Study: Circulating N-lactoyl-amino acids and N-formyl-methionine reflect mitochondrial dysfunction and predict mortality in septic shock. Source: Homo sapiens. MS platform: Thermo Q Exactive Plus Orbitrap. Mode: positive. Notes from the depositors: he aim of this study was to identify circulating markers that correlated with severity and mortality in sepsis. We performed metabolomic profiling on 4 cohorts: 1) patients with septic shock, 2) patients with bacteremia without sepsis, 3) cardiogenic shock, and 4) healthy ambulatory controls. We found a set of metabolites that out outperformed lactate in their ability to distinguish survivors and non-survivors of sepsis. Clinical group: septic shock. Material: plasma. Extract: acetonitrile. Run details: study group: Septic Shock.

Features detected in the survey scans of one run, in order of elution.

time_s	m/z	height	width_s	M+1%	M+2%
437	233.125	9.8e4	8	-	-
438	318.202	6.8e4	6	-	-
438	386.124	6.0e4	68	-	-
438	290.171	5.2e4	6	-	-
438	241.118	4.5e4	8	-	-
439	206.055	2.2e5	17	7	-
439	178.059	1.9e5	44	-	-
439	234.918	1.2e5	66	-	-
439	262.051	1.1e5	16	-	-
439	304.187	8.5e4	5	-	-
439	222.029	5.5e4	17	-	-
439	87.046	4.8e4	12	-	-
441	304.162	4.4e5	8	11	-
443	290.146	5.8e5	9	10	-
443	730.238	4.5e4	8	-	-
445	128.954	1.5e6	30	-	-
445	263.160	3.9e5	14	12	-
445	279.155	7.5e4	13	-	-
446	276.156	2.7e5	10	13	-
449	262.140	2.6e5	14	12	-
449	284.122	6.5e4	16	-	-
451	689.211	7.6e4	9	30	-
451	684.256	5.5e4	8	-	-
452	188.116	1.3e5	6	-	-
452	375.224	1.2e5	6	-	-
452	259.140	5.1e4	12	-	-
452	172.108	4.6e4	10	-	-
454	244.166	7.8e4	12	-	-
455	204.148	2.6e5	10	-	-
455	164.921	8.8e4	67	-	-
455	214.032	5.9e4	61	-	-
456	399.145	4.1e5	23	17	5
456	158.129	1.0e5	10	-	-
459	247.165	3.5e5	10	11	-
460	242.642	1.4e5	9	22	-
465	117.102	9.0e5	8	5	-
465	88.076	4.9e5	76	-	-
465	168.946	1.4e5	68	-	-
465	186.912	1.4e5	49	-	-
465	361.020	7.6e4	45	-	-
465	226.905	6.0e4	49	-	-
465	202.886	5.0e4	45	-	-
467	144.928	4.5e5	63	-	-
467	224.139	7.9e4	12	-	-
467	250.892	5.2e4	64	-	-
468	188.140	6.4e5	9	7	-
471	174.124	5.1e5	13	-	-
472	262.907	9.8e4	32	-	-
472	279.686	8.6e4	16	-	-
472	242.908	7.3e4	30	-	-
472	78.956	5.3e4	62	-	-
473	114.092	5.3e5	106	-	-
473	164.930	5.2e5	45	-	-
473	180.904	1.4e5	44	-	-
473	236.998	7.3e4	59	-	-
473	184.920	6.3e4	63	-	-
473	160.902	6.0e4	53	-	-
473	254.150	5.1e4	9	-	-
475	122.081	1.3e6	74	5	-
475	142.948	6.8e5	40	-	-
475	220.926	1.6e5	31	-	-
475	339.038	1.2e5	56	-	-
475	284.889	5.0e4	34	-	-
475	87.046	4.4e4	32	-	-
476	204.134	6.4e4	18	-	-
478	75.055	5.0e5	73	-	-
478	127.098	9.2e4	4	-	-
480	117.074	6.8e5	5	-	-
481	175.105	1.0e5	18	-	-
482	205.155	1.3e6	14	10	-
482	88.076	5.4e5	5	-	-
482	217.053	1.6e5	9	-	-
482	145.108	1.5e5	11	-	-
482	256.300	1.2e5	209	-	-
482	297.020	1.2e5	10	-	-
482	132.077	7.4e4	32	-	-
482	295.078	7.3e4	9	-	-
482	259.064	7.3e4	7	-	-
482	283.025	6.7e4	7	-	-
482	137.071	6.0e4	7	-	-
482	315.068	4.9e4	17	-	-
483	197.101	1.2e6	10	7	-
483	127.098	9.3e5	6	5	-
483	177.061	6.7e5	20	7	-
483	219.083	3.9e5	9	-	-
483	118.123	3.1e5	85	-	-
483	114.066	3.0e5	25	-	-
483	213.075	2.1e5	12	-	-
483	85.076	1.8e5	7	-	-
483	112.087	1.8e5	16	-	-
483	235.057	1.0e5	9	-	-
483	331.133	1.0e5	9	-	-
483	193.035	9.1e4	14	-	-
483	179.090	8.7e4	7	-	-
483	371.213	7.7e4	7	-	-
483	351.172	6.8e4	6	-	-
483	114.103	6.7e4	17	-	-
483	233.027	6.6e4	7	-	-
483	253.096	6.2e4	10	-	-
483	74.023	6.1e4	7	-	-
483	373.154	5.8e4	9	-	-
483	73.063	5.1e4	13	-	-
483	210.123	4.5e4	9	-	-
483	129.114	4.5e4	15	-	-
485	155.079	7.6e5	26	7	-
485	84.081	5.2e5	4	-	-
485	116.090	2.7e5	9	-	-
485	349.230	2.6e5	11	12	-
485	275.038	1.5e5	21	-	-
485	157.108	1.3e5	13	-	-
485	116.076	1.2e5	10	-	-
485	146.093	5.1e4	17	-	-
486	158.092	6.2e5	17	-	-
486	138.053	5.7e4	20	-	-
486	173.103	5.6e4	26	-	-
486	265.187	4.6e4	20	-	-
487	70.065	7.7e5	17	-	-
487	131.090	6.4e5	5	5	21
487	129.102	3.5e5	5	10	-
487	175.129	2.8e5	13	-	-
487	345.148	2.0e5	16	-	-
487	252.134	1.6e5	9	-	-
487	123.594	1.5e5	6	-	-
487	116.066	1.4e5	15	-	-
487	98.071	7.6e4	338	-	-
487	365.188	5.2e4	10	-	-
488	175.125	7.1e5	16	-	-
488	175.197	1.8e5	14	-	-
488	117.068	7.8e4	30	-	-
488	477.150	5.9e4	16	-	-
488	154.061	5.7e4	109	-	-
490	134.101	1.3e6	31	2	-
490	191.139	9.3e5	12	9	-
490	102.091	8.2e5	7	7	-
490	183.110	2.7e5	9	-	-
490	207.051	2.3e5	15	-	-
490	97.076	2.0e5	16	-	-
490	134.094	1.8e5	32	-	-
490	337.182	1.1e5	12	-	-
490	99.067	9.3e4	349	-	-
490	323.166	8.8e4	10	-	-
490	205.092	8.7e4	12	-	-
490	112.076	7.4e4	7	-	-
490	361.122	6.4e4	13	-	-
490	726.221	4.9e4	9	-	-
491	117.074	1.2e6	11	4	-
491	88.076	5.9e5	16	-	-
491	359.164	3.2e5	10	16	-
491	185.069	2.8e5	15	-	-
491	311.035	1.9e5	17	-	-
491	175.040	1.5e5	18	-	-
491	293.218	1.3e5	11	-	-
491	492.114	1.0e5	25	-	-
491	74.024	9.8e4	13	-	-
491	98.060	9.6e4	39	-	-
491	527.251	8.7e4	11	-	-
491	315.200	7.9e4	9	-	-
491	375.138	7.5e4	10	-	-
491	132.091	7.2e4	13	-	-
491	513.236	6.5e4	11	-	-
491	71.069	5.7e4	25	-	-
491	143.118	5.4e4	24	-	-
491	638.220	4.9e4	10	-	-
491	367.031	4.8e4	20	-	-
492	99.092	4.8e5	12	4	-
492	128.071	3.9e5	25	-	-
492	98.096	3.2e5	10	7	6
492	100.076	2.5e5	39	-	-
492	85.065	1.2e5	11	-	-
492	113.107	9.5e4	9	-	-
492	82.065	4.9e4	16	-	-
492	87.046	4.9e4	37	-	-
492	303.069	4.8e4	11	-	-
492	439.203	4.5e4	16	-	-
493	129.102	6.1e5	12	-	-
493	289.053	2.4e5	16	-	-
493	147.107	2.1e5	10	-	-
493	147.108	1.6e5	7	-	-
493	279.203	1.6e5	13	-	-
493	130.081	1.0e5	13	-	-
493	175.199	9.6e4	6	-	-
493	130.082	7.7e4	9	-	-
493	144.138	7.3e4	10	-	-
493	479.123	6.7e4	13	-	-
493	142.086	6.5e4	11	-	-
493	147.053	5.2e4	10	-	-
493	247.043	5.0e4	15	-	-
493	133.047	4.8e4	10	-	-
493	239.106	4.7e4	31	-	-
493	463.161	4.4e4	20	-	-
494	114.091	5.2e5	159	-	-
494	80.049	4.0e5	18	-	-
494	260.197	2.4e5	10	15	-
494	171.053	2.1e5	22	-	-
494	190.157	1.3e5	10	-	-
494	116.067	1.3e5	25	-	-
494	231.069	1.1e5	24	-	-
494	327.009	7.2e4	34	-	-
494	485.143	6.0e4	16	-	-
494	137.071	5.4e4	10	-	-
494	290.269	4.6e4	176	-	-
494	558.060	4.5e4	11	-	-
496	179.128	5.1e5	10	17	-
496	357.249	3.5e5	10	17	-
496	186.124	5.7e4	13	-	-
497	144.982	2.6e5	268	-	-
497	144.102	2.4e5	15	-	-
497	101.107	1.8e5	27	-	-
497	514.096	1.2e5	24	31	-
497	273.080	9.4e4	26	-	-
497	536.078	7.7e4	21	36	-
497	116.084	5.9e4	11	-	-
498	118.069	5.6e4	479	-	-
501	146.980	1.2e5	262	-	-
501	137.071	4.9e4	9	-	-
502	126.091	4.8e4	34	-	-
503	185.089	9.2e4	22	-	-
503	145.097	5.4e4	47	-	-
504	163.108	3.2e5	42	-	-
506	185.128	4.6e4	14	-	-
510	133.093	9.4e4	32	-	-
510	309.165	7.2e4	43	-	-
512	128.954	7.8e5	23	-	-
513	130.123	1.2e5	12	-	-
513	197.126	7.3e4	12	-	-
515	176.142	1.2e5	12	-	-
515	116.067	5.9e4	29	-	-
518	186.912	7.0e4	222	-	-
521	132.077	4.7e4	50	-	-
522	146.081	6.0e4	460	-	-
524	500.081	4.5e4	72	-	-
529	298.187	3.3e5	13	14	-
532	176.103	5.3e4	62	-	-
534	104.071	3.9e5	498	-	-
534	110.071	2.6e5	149	-	-
534	302.020	1.1e5	67	13	-
535	122.081	1.4e6	176	-	-
535	347.012	2.9e5	67	-	-
535	471.976	6.2e4	74	-	-
535	365.996	6.1e4	59	-	-
536	389.973	4.0e5	71	15	-
536	363.036	6.5e4	64	-	-
538	344.014	1.8e5	62	-	-
538	159.149	1.2e5	33	12	-
538	368.994	8.6e4	71	-	-
538	324.002	7.3e4	73	-	-
538	509.933	6.1e4	81	-	-
538	236.096	5.2e4	58	-	-
543	128.954	5.9e5	8	-	-
548	367.991	7.9e5	71	-	-
548	128.954	6.3e5	8	-	-
548	331.054	2.0e5	73	13	9
548	465.968	1.7e5	72	-	-
548	443.986	1.3e5	71	-	-
548	89.035	1.2e5	455	-	-
548	383.965	1.1e5	69	-	-
548	712.993	6.4e4	45	-	-
548	348.014	5.4e4	63	-	-
549	405.947	1.0e5	71	-	-
549	734.975	5.5e4	45	36	-
553	445.969	4.8e4	75	-	-
557	128.954	6.8e5	10	-	-
557	487.950	1.3e5	77	-	-
557	214.032	1.0e5	123	-	-
557	315.099	5.9e4	55	-	-
581	147.113	8.1e5	10	-	-
596	175.119	1.3e6	16	-	-
596	147.113	7.0e5	16	-	-
607	175.119	1.0e6	13	-	-
609	147.113	6.3e5	31	-	-
609	339.038	1.0e5	183	-	-
614	158.922	7.8e4	296	-	-
614	236.899	5.3e4	198	-	-
617	361.020	5.6e4	173	-	-
618	164.930	3.7e5	241	-	-
619	142.948	6.7e5	151	-	-
622	175.119	8.8e5	17	-	-
622	180.904	9.7e4	244	-	-
628	128.954	8.9e5	164	-	-
630	242.907	8.2e4	195	-	-
630	168.946	6.4e4	197	-	-
634	144.928	2.6e5	221	-	-
640	133.097	1.0e6	12	-	-
641	175.119	7.4e5	18	-	-
643	116.071	9.9e5	16	-	-
643	147.113	5.1e5	9	-	-
643	234.918	4.9e4	127	-	-
649	147.113	5.2e5	43	-	-
652	142.948	6.5e5	8	-	-
659	116.071	9.0e5	93	-	-
659	175.119	6.2e5	14	-	-
662	142.948	6.9e5	14	-	-
664	262.907	1.1e5	199	-	-
665	118.086	1.5e6	85	-	-
670	122.081	1.0e6	120	-	-
670	133.097	7.7e5	68	-	-
670	142.948	6.6e5	8	-	-
670	175.119	5.3e5	55	-	-
670	156.077	4.6e5	10	-	-
670	220.925	3.0e5	231	-	-
670	340.884	5.4e4	190	-	-
678	298.903	5.2e4	251	-	-
681	156.077	4.0e5	115	-	-
687	300.892	8.1e4	207	-	-
731	276.921	5.6e4	196	-	-
732	114.066	1.8e5	8	-	-
736	188.176	6.2e4	46	-	-
743	114.066	1.9e5	12	7	-
749	142.948	4.5e5	56	-	-
766	215.016	1.9e5	161	-	-
776	114.066	1.8e5	38	6	-
780	368.999	8.2e4	127	-	-
780	288.196	5.3e4	127	-	-
789	347.017	2.0e5	125	-	-
790	203.053	7.6e4	106	-	-
801	198.944	1.7e5	129	-	-
803	114.066	1.7e5	12	-	-
813	106.068	7.5e4	166	-	-
814	126.055	1.3e5	194	-	-
815	176.962	1.6e5	131	-	-
825	122.081	1.1e6	53	-	-
825	84.044	3.6e5	171	-	-
825	224.965	1.1e5	71	-	-
825	132.075	5.4e4	140	-	-
825	118.050	4.6e4	102	-	-
826	180.087	1.0e5	170	-	-
829	74.060	1.8e5	414	-	-
829	290.906	6.9e4	82	-	-
830	100.039	7.9e4	294	-	-
831	96.995	4.9e4	66	-	-
837	119.086	1.7e5	171	-	-
837	262.077	5.3e4	59	-	-
838	214.090	2.7e5	108	12	-
840	209.990	9.0e4	75	-	-
842	208.991	9.5e5	74	2	-
842	161.024	3.3e5	65	-	-
842	135.081	2.0e5	156	-	-
842	274.932	1.0e5	75	-	-
842	168.998	8.7e4	62	-	-
842	108.044	5.8e4	190	-	-
842	316.979	4.7e4	80	-	-
843	174.973	8.1e4	65	-	-
844	88.058	9.6e4	117	-	-
846	263.056	1.3e5	125	-	-
846	210.988	6.7e4	73	-	-
846	317.172	6.2e4	9	-	-
846	501.199	5.7e4	66	23	-
847	118.086	1.4e6	176	-	-
847	239.001	1.1e6	72	-	-
847	254.975	2.9e5	71	-	-
847	318.939	1.6e5	49	18	10
847	313.983	1.4e5	46	19	11
847	199.009	1.1e5	74	-	-
847	240.000	9.7e4	55	19	-
847	240.998	7.8e4	68	-	-
847	144.066	7.8e4	187	-	-
847	124.039	7.2e4	243	-	-
848	295.190	1.3e5	7	-	-
848	340.248	6.7e4	7	-	-
850	231.066	3.1e5	30	5	-
850	191.074	2.6e5	28	8	-
850	165.022	1.2e5	24	-	-
850	259.061	7.7e4	64	-	-
850	167.037	6.9e4	34	-	-
850	247.040	5.5e4	34	-	-
851	194.118	4.5e5	13	12	-
851	229.050	4.1e5	21	8	-
851	189.058	2.6e5	28	9	-
851	382.200	1.2e5	78	20	-
851	134.118	9.7e4	25	-	-
851	409.200	9.6e4	30	-	-
851	120.011	6.0e4	105	-	-
851	245.024	5.3e4	49	-	-
851	312.147	4.4e4	78	-	-
852	155.974	3.4e5	9	-	-
852	157.975	1.4e5	74	-	-
852	175.985	1.2e5	81	-	-
852	173.985	1.1e5	8	-	-
852	338.163	8.6e4	27	-	-
852	185.081	7.9e4	17	-	-
852	299.258	6.4e4	5	-	-
852	159.970	5.6e4	77	-	-
852	344.316	5.2e4	7	-	-
852	177.981	4.8e4	77	-	-
852	154.977	4.6e4	9	-	-
854	199.001	2.9e5	61	7	42
854	197.001	2.1e5	9	-	-
854	217.107	9.6e4	16	-	-
854	126.066	8.3e4	61	-	-
855	172.133	1.3e5	10	-	-
855	223.064	6.3e4	10	-	-
855	109.101	5.3e4	14	-	-
856	276.196	1.4e6	7	17	-
856	339.264	3.3e5	7	22	-
856	122.071	1.9e5	16	-	-
856	316.188	1.4e5	7	-	-
856	200.165	9.1e4	7	-	-
856	220.133	6.8e4	7	-	-
856	108.056	6.3e4	23	-	-
856	186.149	5.6e4	8	-	-
